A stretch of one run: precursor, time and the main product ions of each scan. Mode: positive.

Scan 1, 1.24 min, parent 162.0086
	80.9479 : 5
	122.0714 : 4
	138.9927 : 100
	162.0087 : 16

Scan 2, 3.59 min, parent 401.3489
	240.2322 : 100
	241.2356 : 19
	343.2945 : 13
	344.2997 : 3

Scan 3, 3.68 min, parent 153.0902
	95.0599 : 81
	109.0756 : 79
	136.0864 : 62
	137.0462 : 59
	137.0710 : 100

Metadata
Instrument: Q Exactive
Run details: run type: blank; method: HILIC positive DDA Q Exactive
Data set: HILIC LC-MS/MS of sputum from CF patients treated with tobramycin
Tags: Cystic fibrosis, HILIC, Sputum
Accession: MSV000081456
